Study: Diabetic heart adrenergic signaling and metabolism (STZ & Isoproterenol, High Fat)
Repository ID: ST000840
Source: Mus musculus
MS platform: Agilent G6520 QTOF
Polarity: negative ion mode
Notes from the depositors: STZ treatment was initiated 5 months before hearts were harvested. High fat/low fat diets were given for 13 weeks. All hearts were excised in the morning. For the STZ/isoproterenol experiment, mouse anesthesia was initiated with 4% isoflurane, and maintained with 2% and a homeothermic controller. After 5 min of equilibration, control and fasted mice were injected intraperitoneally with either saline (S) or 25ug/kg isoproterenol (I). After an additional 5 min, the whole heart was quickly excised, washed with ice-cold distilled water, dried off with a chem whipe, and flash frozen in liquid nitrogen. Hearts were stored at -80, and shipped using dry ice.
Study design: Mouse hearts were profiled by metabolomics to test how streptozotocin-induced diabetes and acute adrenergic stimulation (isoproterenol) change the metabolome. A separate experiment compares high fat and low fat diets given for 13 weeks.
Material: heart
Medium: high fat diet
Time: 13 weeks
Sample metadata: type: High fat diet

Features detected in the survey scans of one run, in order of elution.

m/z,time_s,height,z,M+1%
665.189,673,1.0e3,-,-
845.535,673,9.2e2,-,-
450.073,674,2.1e3,-,-
701.164,674,1.2e3,1,35
468.083,675,2.9e3,-,-
258.834,676,9.0e2,-,-
203.089,678,1.0e3,-,-
820.538,679,1.7e3,-,-
176.035,680,1.3e3,-,-
307.096,681,1.6e3,-,-
909.514,682,2.2e3,-,-
896.562,682,9.5e2,-,-
231.049,683,3.6e3,-,-
253.030,683,1.2e3,-,-
195.074,684,2.8e3,-,-
178.048,684,1.4e3,-,-
244.112,684,9.3e2,-,-
765.504,684,8.6e2,-,-
819.555,685,1.7e3,-,-
792.538,685,1.3e3,-,-
136.881,685,1.1e3,-,-
796.518,685,9.0e2,-,-
233.045,686,1.4e3,-,-
156.067,686,9.2e2,-,-
146.036,687,3.3e3,-,-
846.495,688,1.3e3,-,-
746.482,690,1.4e3,-,-
519.086,690,1.1e3,-,-
176.031,690,9.3e2,-,-
871.546,692,1.6e3,-,-
230.130,692,8.8e2,-,-
325.016,693,8.6e2,-,-
635.182,694,1.2e3,-,-
195.798,694,9.6e2,-,-
147.056,695,5.1e3,1,10
176.034,696,1.2e3,-,-
409.059,696,8.4e2,-,-
262.858,698,1.5e3,-,-
230.135,698,1.3e3,-,-
818.554,699,3.1e3,-,-
187.059,699,2.1e3,-,-
846.509,699,1.2e3,-,-
105.011,700,9.9e2,-,-
391.051,701,1.3e3,-,-
765.503,701,9.4e2,-,-
211.041,701,9.4e2,-,-
154.935,703,1.5e3,-,-
156.978,705,9.4e2,-,-
189.076,706,2.7e3,-,-
180.935,706,1.0e3,-,-
283.043,707,1.6e3,-,-
325.021,708,1.4e3,-,-
285.036,708,9.7e2,-,-
208.973,709,2.5e3,-,-
110.064,709,1.6e3,-,-
341.001,709,1.5e3,-,-
80.019,709,1.0e3,-,-
188.968,710,4.9e3,1,8
246.926,710,1.8e3,-,-
150.008,710,1.2e3,-,-
299.016,710,1.2e3,-,-
263.039,711,1.5e3,-,-
228.961,711,1.4e3,-,-
112.043,711,8.8e2,-,-
340.997,712,1.5e3,-,-
181.098,713,1.0e3,-,-
224.946,713,9.1e2,-,-
109.015,714,9.7e2,-,-
172.946,716,2.6e3,-,-
204.901,719,3.9e3,-,-
278.833,719,2.5e3,-,-
336.792,719,9.8e2,-,-
845.524,720,9.0e2,-,-
214.855,721,1.1e3,-,-
426.692,721,9.0e2,-,-
252.052,723,2.4e3,-,-
405.138,723,1.0e3,-,-
262.858,724,9.7e2,-,-
180.936,724,9.0e2,-,-
272.819,725,8.6e2,-,-
288.789,726,1.3e3,-,-
260.866,727,1.5e3,-,-
208.061,727,1.0e3,-,-
354.762,727,8.9e2,-,-
188.891,728,1.3e3,-,-
451.072,728,9.0e2,-,-
352.764,729,1.8e3,-,-
303.216,729,1.2e3,-,-
863.434,729,8.9e2,-,-
326.831,730,9.5e2,-,-
117.008,731,9.9e2,-,-
232.829,731,9.7e2,-,-
208.951,732,8.7e2,-,-
156.985,733,4.0e3,-,-
381.067,733,3.8e3,1,19
233.034,733,1.9e3,-,-
260.865,733,1.3e3,-,-
380.071,733,1.3e3,-,-
278.043,733,1.2e3,-,-
336.795,733,1.1e3,-,-
154.906,735,3.2e3,-,-
280.828,735,1.2e3,-,-
137.025,735,1.1e3,-,-
334.803,735,1.1e3,-,-
203.089,736,1.4e3,-,-
286.793,736,1.1e3,-,-
214.859,737,1.1e3,-,-
155.036,738,2.0e3,-,-
635.184,738,1.1e3,1,52
428.691,738,8.6e2,-,-
352.767,740,1.6e3,-,-
112.888,740,1.2e3,-,-
165.029,740,1.1e3,-,-
219.084,740,8.5e2,-,-
326.825,740,8.4e2,-,-
282.237,741,1.6e3,-,-
350.770,741,1.6e3,-,-
110.891,742,3.8e3,-,-
216.086,742,1.8e3,-,-
378.086,742,2.3e3,-,-
282.990,742,1.5e3,-,-
392.767,742,8.9e2,-,-
170.995,743,1.4e3,-,-
437.055,743,1.2e3,-,-
267.017,743,1.1e3,-,-
185.079,743,9.5e2,-,-
356.925,743,9.3e2,-,-
470.234,743,8.4e2,-,-
212.862,744,1.7e3,-,-
303.106,744,1.0e3,-,-
441.112,745,3.3e3,-,-
219.018,745,3.2e3,-,-
243.061,745,1.8e3,-,-
304.762,745,1.3e3,-,-
247.030,745,1.2e3,-,-
488.675,745,8.4e2,-,-
203.046,747,1.9e3,-,-
167.069,747,1.1e3,-,-
432.712,748,1.6e3,-,-
503.253,748,9.2e2,-,-
181.017,749,5.1e3,-,-
146.091,749,3.3e3,-,-
221.015,749,1.8e3,-,-
174.042,749,9.1e2,-,-
357.153,749,9.0e2,-,-
183.033,749,8.7e2,-,-
230.831,750,1.7e3,-,-
405.138,750,1.2e3,-,-
306.756,750,8.7e2,-,-
201.052,751,1.9e3,-,-
487.260,751,1.4e3,-,-
270.833,751,1.4e3,-,-
323.999,751,1.3e3,-,-
359.975,751,1.3e3,-,-
179.044,751,1.0e3,-,-
166.007,752,3.4e3,-,-
114.971,752,1.7e3,-,-
180.943,752,1.2e3,-,-
364.061,752,8.9e2,-,-
195.039,753,3.2e3,-,-
356.926,753,9.4e2,-,-
424.700,753,9.3e2,-,-
134.925,754,8.5e2,-,-
443.111,755,1.6e3,1,36
362.059,755,1.1e3,-,-
434.716,755,1.0e3,-,-
363.057,756,3.9e3,-,-
252.876,756,1.1e3,-,-
307.051,757,2.1e3,-,-
226.089,757,1.5e3,-,-
862.432,757,1.4e3,-,-
506.646,757,1.3e3,-,-
248.961,757,1.2e3,-,-
272.826,757,8.3e2,-,-
188.892,758,2.2e3,-,-
426.696,758,9.6e2,-,-
844.538,758,8.9e2,-,-
368.738,759,2.3e3,-,-
444.666,759,8.9e2,-,-
276.838,761,3.9e3,-,-
260.866,761,1.4e3,-,-
376.759,761,9.6e2,-,-
470.238,761,8.3e2,-,-
172.992,762,9.8e2,-,-
430.716,762,9.7e2,-,-
60.988,763,2.0e3,-,-
350.769,763,1.9e3,-,-
342.808,765,1.7e3,-,-
844.530,765,9.6e2,-,-
334.806,766,1.2e3,-,-
448.692,766,1.0e3,-,-
192.945,767,1.2e3,-,-
508.645,767,9.0e2,-,-
138.932,768,4.6e3,-,-
238.847,768,3.6e3,-,-
308.083,768,3.5e3,-,-
434.711,768,1.3e3,-,-
161.047,768,8.9e2,-,-
318.844,768,8.6e2,-,-
94.973,769,1.1e3,-,-
529.265,769,1.0e3,-,-
360.778,769,1.0e3,-,-
358.782,770,2.8e3,-,-
496.690,770,1.1e3,-,-
172.996,770,9.9e2,-,-
156.903,771,1.8e3,-,-
230.898,771,1.2e3,-,-
180.940,771,1.1e3,-,-
488.677,771,1.0e3,-,-
554.650,772,8.4e2,-,-
191.055,773,2.1e3,-,-
405.138,773,1.4e3,-,-
490.674,773,1.0e3,-,-
871.547,773,1.0e3,-,-
249.010,773,8.8e2,-,-
312.776,774,2.4e3,-,-
114.917,774,1.8e3,-,-
172.992,775,9.7e2,-,-
292.812,776,3.6e3,-,-
270.833,776,1.5e3,-,-
416.741,776,1.1e3,-,-
360.782,776,8.6e2,-,-
290.072,777,1.9e3,-,-
72.964,777,1.7e3,-,-
416.740,777,1.5e3,-,-
228.834,778,1.9e3,-,-
792.535,778,8.7e2,-,-
490.678,778,8.6e2,-,-
310.779,779,4.1e3,-,-
132.929,779,3.2e3,-,-
432.714,779,1.8e3,-,-
433.272,779,1.0e3,-,-
386.710,779,9.6e2,-,-
294.806,780,4.5e3,-,-
195.039,780,2.7e3,-,-
374.757,780,2.5e3,-,-
384.710,780,1.3e3,-,-
414.746,780,1.3e3,-,-
352.766,781,1.9e3,-,-
366.742,781,1.7e3,-,-
370.735,781,1.7e3,-,-
503.248,781,1.1e3,-,-
430.721,781,9.4e2,-,-
408.738,782,1.1e3,-,-
360.777,782,9.8e2,-,-
304.763,782,9.3e2,-,-
448.689,784,1.1e3,-,-
844.530,784,1.1e3,-,-
134.927,784,1.0e3,-,-
296.803,785,2.6e3,-,-
280.221,785,1.5e3,-,-
790.506,785,1.4e3,-,-
207.057,786,2.0e3,-,-
302.765,786,1.1e3,-,-
145.050,787,1.9e3,-,-
248.958,788,1.0e3,-,-
489.249,788,9.0e2,-,-
174.048,788,8.5e2,-,-
222.873,789,1.9e3,-,-
360.782,789,8.7e2,-,-
334.808,791,9.0e2,-,-
284.250,791,8.4e2,-,-
241.080,793,2.1e3,-,-
260.100,793,1.3e3,-,-
370.737,793,1.2e3,-,-
503.255,793,1.1e3,-,-
117.010,794,1.4e3,-,-
370.732,794,1.2e3,-,-
192.943,794,9.0e2,-,-
442.116,795,1.3e3,-,-
515.253,795,1.0e3,-,-
517.258,795,9.6e2,-,-
247.027,795,9.5e2,-,-
176.034,795,8.7e2,-,-
116.027,798,1.9e3,-,-
136.927,798,8.7e2,-,-
296.802,800,1.9e3,-,-
886.515,800,1.2e3,-,-
414.745,800,9.3e2,-,-
489.253,801,1.1e3,-,-
196.912,802,1.8e3,-,-
247.029,802,9.7e2,-,-
214.858,802,9.4e2,-,-
503.246,804,9.8e2,-,-
885.514,806,1.9e3,-,-
145.049,806,1.4e3,-,-
131.037,806,1.0e3,-,-
794.520,808,8.5e2,-,-
470.233,809,9.7e2,-,-
334.803,810,9.5e2,-,-
131.039,811,9.0e2,-,-
260.866,812,9.9e2,-,-
303.217,812,9.1e2,-,-
192.945,812,8.6e2,-,-
434.712,814,9.4e2,-,-
304.757,815,9.8e2,-,-
603.935,816,9.6e2,-,-
416.743,816,9.1e2,-,-
461.256,816,8.6e2,-,-
212.860,819,1.2e3,-,-
247.028,819,9.1e2,-,-
248.959,820,1.1e3,-,-
405.142,820,9.3e2,-,-
291.100,820,8.8e2,-,-
161.046,821,1.2e3,-,-
256.221,821,1.1e3,-,-
870.547,823,1.3e3,1,57
96.012,823,8.5e2,-,-
374.758,824,1.5e3,-,-
489.257,824,1.1e3,-,-
433.273,824,1.0e3,-,-
333.042,825,2.4e3,-,-
204.963,825,1.8e3,-,-
131.036,827,1.4e3,-,-
365.841,830,1.2e3,-,-
283.896,830,1.1e3,-,-
243.905,831,5.0e3,-,-
227.933,831,4.0e3,-,-
307.883,831,3.6e3,-,-
291.908,831,3.4e3,-,-
245.902,831,3.0e3,-,-
275.934,831,1.1e3,-,-
309.883,831,9.7e2,-,-
347.874,831,9.6e2,-,-
301.866,831,9.1e2,-,-
381.811,831,8.5e2,-,-
209.966,832,3.4e3,-,-
267.948,832,2.9e3,-,-
251.974,832,2.0e3,-,-
229.929,832,1.3e3,-,-
211.962,832,9.2e2,-,-
438.872,832,9.0e2,-,-
420.901,832,8.4e2,-,-
189.976,833,2.6e3,-,-
571.890,833,1.8e3,-,-
134.885,833,1.8e3,-,-
436.875,833,1.6e3,-,-
452.855,833,1.1e3,-,-
555.912,833,1.1e3,-,-
418.910,833,9.3e2,-,-
346.970,834,3.9e3,-,-
309.014,834,2.1e3,-,-
517.956,834,1.8e3,-,-
688.946,834,1.3e3,-,-
495.975,835,4.3e3,1,23
458.021,835,3.3e3,-,-
533.933,835,3.2e3,1,14
720.897,835,1.6e3,-,-
682.938,835,1.6e3,-,-
742.878,835,1.4e3,1,27
379.918,835,1.3e3,-,-
726.899,835,1.1e3,-,-
70.024,835,1.1e3,-,-
72.006,835,8.9e2,-,-
341.961,836,1.6e3,-,-
959.939,836,1.2e3,-,-
569.925,836,1.1e3,-,-
442.050,836,9.5e2,-,-
472.036,836,8.8e2,-,-
488.009,837,2.4e3,-,-
531.972,837,1.5e3,-,-
585.897,837,1.5e3,-,-
734.913,837,1.0e3,-,-
756.892,837,9.5e2,-,-
325.989,837,8.6e2,-,-
525.967,838,4.3e3,1,27
509.991,838,3.0e3,1,20
547.947,838,2.8e3,-,-
323.030,838,1.9e3,-,-
718.936,838,1.4e3,-,-
450.889,838,8.5e2,-,-
360.983,839,3.9e3,1,14
394.932,839,2.1e3,1,17
561.963,840,2.7e3,-,-
599.917,840,1.8e3,-,-
545.988,840,1.5e3,-,-
539.980,841,3.3e3,1,23
524.007,841,1.8e3,1,31
583.944,841,1.2e3,-,-
393.941,841,1.0e3,-,-
991.917,841,8.8e2,-,-
219.965,843,3.5e3,-,-
337.045,843,3.1e3,1,21
221.962,843,1.8e3,-,-
538.017,843,1.2e3,-,-
375.000,844,4.7e3,1,15
575.976,844,3.8e3,1,21
591.949,844,2.6e3,1,27
553.994,844,2.4e3,-,-
613.929,844,2.3e3,-,-
560.004,844,1.7e3,-,-
265.989,844,1.7e3,-,-
629.903,844,1.7e3,1,17
597.958,844,1.4e3,-,-
203.992,845,3.5e3,-,-
437.054,845,1.8e3,1,21
480.877,845,1.5e3,-,-
205.988,845,1.3e3,-,-
466.900,845,9.9e2,-,-
671.884,845,8.9e2,-,-
